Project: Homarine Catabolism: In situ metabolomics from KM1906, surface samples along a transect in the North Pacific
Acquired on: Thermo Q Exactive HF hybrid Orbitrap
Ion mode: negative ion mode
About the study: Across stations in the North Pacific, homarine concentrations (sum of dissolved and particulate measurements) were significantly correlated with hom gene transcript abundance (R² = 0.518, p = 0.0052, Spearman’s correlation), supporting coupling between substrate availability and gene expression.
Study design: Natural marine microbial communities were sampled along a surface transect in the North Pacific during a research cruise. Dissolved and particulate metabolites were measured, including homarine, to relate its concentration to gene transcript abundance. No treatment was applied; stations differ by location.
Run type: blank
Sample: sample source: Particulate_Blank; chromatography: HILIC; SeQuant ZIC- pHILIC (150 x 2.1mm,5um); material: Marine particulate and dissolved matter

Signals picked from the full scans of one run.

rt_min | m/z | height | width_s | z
2.67 | 106.040 | 1.3e6 | 4 | -
2.67 | 83.024 | 7.3e5 | 5 | -
2.70 | 95.979 | 1.1e6 | 35 | -
2.81 | 61.987 | 3.4e6 | 15 | -
2.84 | 106.040 | 1.2e6 | 12 | -
2.93 | 83.024 | 8.5e5 | 6 | -
3.00 | 96.976 | 6.5e5 | 5 | -
3.01 | 129.060 | 5.7e6 | 17 | 1
3.06 | 133.991 | 1.7e6 | 20 | 1
3.07 | 95.979 | 1.0e6 | 10 | -
3.15 | 80.964 | 9.3e5 | 37 | -
3.17 | 210.059 | 5.5e5 | 17 | -
3.18 | 61.987 | 3.4e6 | 16 | -
3.18 | 135.944 | 1.9e6 | 114 | -
3.18 | 214.080 | 6.5e5 | 165 | 1
3.27 | 85.028 | 7.7e5 | 16 | 1
3.27 | 96.976 | 7.0e5 | 35 | -
3.29 | 283.264 | 2.1e6 | 418 | -
3.29 | 95.979 | 1.1e6 | 14 | -
3.29 | 214.081 | 6.2e5 | 19 | -
3.30 | 62.996 | 5.8e6 | 541 | -
3.33 | 61.987 | 3.3e6 | 5 | -
3.35 | 211.911 | 5.6e5 | 11 | -
3.35 | 87.044 | 5.3e5 | 89 | -
3.36 | 61.017 | 6.4e5 | 11 | 1
3.39 | 83.024 | 9.9e5 | 6 | -
3.41 | 186.113 | 5.5e5 | 25 | -
3.42 | 106.040 | 3.3e6 | 5 | 1
3.42 | 107.035 | 7.0e5 | 5 | -
3.42 | 132.056 | 5.6e5 | 4 | -
3.42 | 87.044 | 5.0e5 | 32 | -
3.44 | 137.035 | 1.4e6 | 32 | 1
3.46 | 93.045 | 8.0e5 | 31 | 1
3.56 | 110.975 | 1.3e6 | 16 | -
3.56 | 95.979 | 1.0e6 | 33 | -
3.64 | 82.953 | 2.1e6 | 15 | -
3.67 | 61.987 | 3.1e6 | 6 | -
3.67 | 84.950 | 7.7e5 | 15 | -
3.68 | 186.006 | 4.9e5 | 20 | -
3.70 | 248.973 | 1.8e7 | 544 | -
3.78 | 106.040 | 2.2e6 | 4 | 1
3.78 | 83.024 | 9.7e5 | 4 | -
3.81 | 96.976 | 7.2e5 | 20 | -
3.81 | 256.236 | 4.7e5 | 424 | -
3.84 | 194.076 | 4.6e5 | 38 | -
3.91 | 61.987 | 3.3e6 | 18 | -
4.05 | 106.040 | 2.2e6 | 4 | 1
4.05 | 83.024 | 9.1e5 | 5 | -
4.07 | 95.979 | 9.4e5 | 12 | -
4.20 | 96.976 | 6.9e5 | 23 | -
4.28 | 95.979 | 9.3e5 | 17 | -
4.31 | 62.984 | 1.0e6 | 5 | -
4.33 | 126.904 | 5.4e5 | 21 | -
4.37 | 96.976 | 6.6e5 | 4 | -
4.40 | 62.984 | 2.8e6 | 6 | -
4.43 | 135.944 | 1.7e6 | 113 | 1
4.43 | 96.976 | 6.8e5 | 4 | -
4.45 | 284.268 | 5.3e5 | 240 | -
4.47 | 146.965 | 6.6e5 | 30 | -
4.48 | 95.979 | 9.9e5 | 10 | -
4.51 | 209.949 | 4.1e6 | 15 | 1
4.53 | 62.984 | 3.2e6 | 16 | -
4.54 | 61.987 | 4.6e7 | 25 | -
4.54 | 106.040 | 2.0e6 | 4 | -
4.54 | 83.024 | 9.1e5 | 4 | -
4.54 | 210.945 | 6.1e5 | 14 | -
4.54 | 109.040 | 4.7e5 | 4 | -
4.57 | 96.976 | 7.1e5 | 29 | -
4.59 | 95.979 | 8.9e5 | 6 | -
4.60 | 83.024 | 7.7e5 | 6 | -
4.68 | 80.964 | 7.1e5 | 57 | -
4.74 | 106.040 | 2.6e6 | 5 | -
4.74 | 107.035 | 5.2e5 | 6 | -
4.80 | 235.953 | 6.9e5 | 60 | -
4.82 | 179.087 | 2.2e6 | 33 | 1
4.92 | 106.040 | 2.2e6 | 4 | 1
4.99 | 95.979 | 1.0e6 | 59 | -
5.02 | 96.976 | 7.1e5 | 5 | -
5.03 | 255.233 | 2.3e6 | 465 | -
5.25 | 96.976 | 7.5e5 | 33 | -
5.31 | 106.040 | 2.6e6 | 4 | -
5.31 | 83.024 | 7.4e5 | 5 | -
5.43 | 106.040 | 7.3e5 | 7 | -
5.58 | 89.023 | 4.1e6 | 95 | -
5.58 | 61.987 | 3.3e6 | 19 | -
5.58 | 80.964 | 5.9e5 | 14 | -
5.61 | 139.058 | 6.4e5 | 9 | 1
5.72 | 139.058 | 6.8e5 | 10 | -
5.75 | 61.987 | 3.1e6 | 11 | -
5.75 | 106.040 | 1.9e6 | 4 | 1
5.75 | 83.024 | 5.2e5 | 20 | -
5.88 | 96.959 | 2.3e6 | 4 | -
6.15 | 96.976 | 7.3e5 | 47 | -
6.19 | 106.040 | 2.1e6 | 4 | -
6.19 | 83.024 | 7.0e5 | 6 | -
6.35 | 61.987 | 3.0e6 | 19 | -
6.36 | 214.080 | 4.9e5 | 59 | -
6.38 | 106.040 | 1.4e6 | 5 | 1
6.39 | 83.024 | 5.5e5 | 7 | -
6.42 | 61.987 | 3.0e6 | 4 | -
6.49 | 61.987 | 3.3e6 | 9 | -
6.63 | 126.997 | 5.4e5 | 5 | -
6.66 | 74.993 | 4.9e5 | 39 | -
6.75 | 61.987 | 3.2e6 | 6 | -
6.75 | 74.993 | 5.6e5 | 7 | -
6.76 | 126.997 | 1.4e6 | 13 | -
6.76 | 83.024 | 7.1e5 | 18 | -
6.78 | 166.054 | 1.7e6 | 508 | -
6.81 | 61.987 | 3.2e6 | 4 | -
6.84 | 106.040 | 1.9e6 | 7 | 1
6.89 | 124.990 | 4.7e5 | 39 | -
6.90 | 128.034 | 2.7e6 | 19 | 1
6.90 | 126.997 | 1.2e6 | 15 | -
6.96 | 76.969 | 3.3e6 | 529 | -
6.98 | 95.979 | 1.2e6 | 120 | -
6.98 | 96.976 | 8.1e5 | 24 | -
7.04 | 135.944 | 5.5e5 | 72 | -
7.11 | 96.976 | 7.2e5 | 9 | -
7.13 | 74.993 | 7.8e5 | 19 | -
7.16 | 232.924 | 6.0e5 | 82 | -
7.17 | 61.987 | 4.2e6 | 9 | -
7.17 | 126.997 | 1.2e6 | 11 | -
7.19 | 172.957 | 3.5e6 | 80 | -
7.19 | 154.946 | 1.5e6 | 73 | -
7.25 | 94.979 | 2.3e7 | 535 | -
7.26 | 96.976 | 7.8e5 | 4 | -
7.31 | 74.993 | 9.6e5 | 13 | -
7.31 | 80.964 | 7.6e5 | 125 | -
7.39 | 61.987 | 2.0e6 | 10 | -
7.39 | 214.081 | 5.8e5 | 13 | 1
7.46 | 106.040 | 1.5e6 | 5 | 1
7.46 | 214.080 | 5.4e5 | 60 | -
7.46 | 107.035 | 4.8e5 | 5 | -
7.49 | 74.993 | 1.1e6 | 10 | -
7.52 | 332.859 | 1.2e6 | 93 | -
7.52 | 330.862 | 1.2e6 | 94 | -
7.54 | 96.976 | 6.7e5 | 9 | -
7.55 | 74.993 | 1.0e6 | 4 | -
7.64 | 302.683 | 5.0e5 | 69 | -
7.66 | 74.993 | 9.8e5 | 5 | -
7.80 | 95.979 | 1.1e6 | 61 | -
7.83 | 74.993 | 1.1e6 | 11 | -
7.84 | 106.040 | 3.8e6 | 6 | -
7.84 | 107.035 | 8.2e5 | 5 | -
7.84 | 109.040 | 7.4e5 | 6 | -
7.84 | 132.056 | 6.0e5 | 5 | -
7.87 | 61.987 | 1.4e6 | 39 | -
7.87 | 214.081 | 5.0e5 | 7 | -
7.93 | 107.035 | 5.0e5 | 10 | -
7.95 | 80.916 | 9.6e7 | 55 | -
7.95 | 78.918 | 8.1e7 | 54 | -
7.99 | 61.017 | 5.3e5 | 10 | -
8.01 | 106.040 | 2.1e6 | 8 | -
8.01 | 83.024 | 8.1e5 | 8 | -
8.01 | 109.040 | 5.9e5 | 5 | -
8.02 | 142.916 | 5.9e6 | 60 | -
8.04 | 214.080 | 4.9e5 | 48 | -
8.06 | 74.993 | 1.3e6 | 5 | -
8.06 | 304.680 | 7.4e5 | 69 | -
8.07 | 61.996 | 7.6e5 | 531 | -
8.07 | 306.678 | 5.4e5 | 69 | -
8.09 | 262.739 | 5.7e6 | 42 | -
8.10 | 140.918 | 5.6e6 | 60 | -
8.12 | 96.976 | 7.4e5 | 42 | -
8.13 | 264.737 | 6.4e6 | 42 | -
8.15 | 260.741 | 2.0e6 | 42 | 1
8.15 | 180.841 | 6.6e5 | 57 | -
8.18 | 266.734 | 2.5e6 | 42 | -
8.18 | 265.737 | 8.0e5 | 41 | -
8.18 | 263.739 | 7.1e5 | 43 | -
8.21 | 128.034 | 7.0e5 | 47 | -
8.21 | 107.035 | 6.2e5 | 5 | -
8.21 | 132.056 | 5.1e5 | 5 | -
8.22 | 178.843 | 6.4e5 | 57 | -
8.30 | 90.970 | 7.4e5 | 92 | -
8.36 | 74.993 | 1.5e6 | 6 | -
8.36 | 83.024 | 7.7e5 | 6 | -
8.39 | 61.995 | 8.0e6 | 539 | -
8.42 | 61.987 | 1.3e6 | 19 | -
8.44 | 74.993 | 1.4e6 | 17 | -
8.44 | 96.976 | 6.6e5 | 17 | -
8.45 | 252.884 | 3.7e6 | 94 | -
8.47 | 254.882 | 3.8e6 | 93 | -
8.48 | 153.039 | 1.4e6 | 14 | 1
8.48 | 255.881 | 5.0e5 | 37 | -
8.57 | 182.824 | 1.5e6 | 64 | -
8.59 | 96.969 | 1.3e6 | 10 | -
8.59 | 184.822 | 7.4e5 | 54 | -
8.59 | 180.826 | 7.3e5 | 96 | -
8.63 | 134.894 | 8.8e5 | 13 | -
8.68 | 160.842 | 7.3e5 | 81 | -
8.68 | 96.976 | 5.1e5 | 6 | -
8.72 | 61.987 | 1.1e6 | 8 | -
8.72 | 222.784 | 5.7e5 | 23 | -
8.74 | 216.791 | 1.0e6 | 22 | -
8.76 | 98.966 | 9.3e5 | 14 | -
8.77 | 218.789 | 2.4e6 | 22 | 1
8.77 | 92.959 | 4.8e5 | 92 | -
8.77 | 358.856 | 4.7e5 | 29 | 1
8.80 | 174.838 | 3.4e6 | 30 | 1
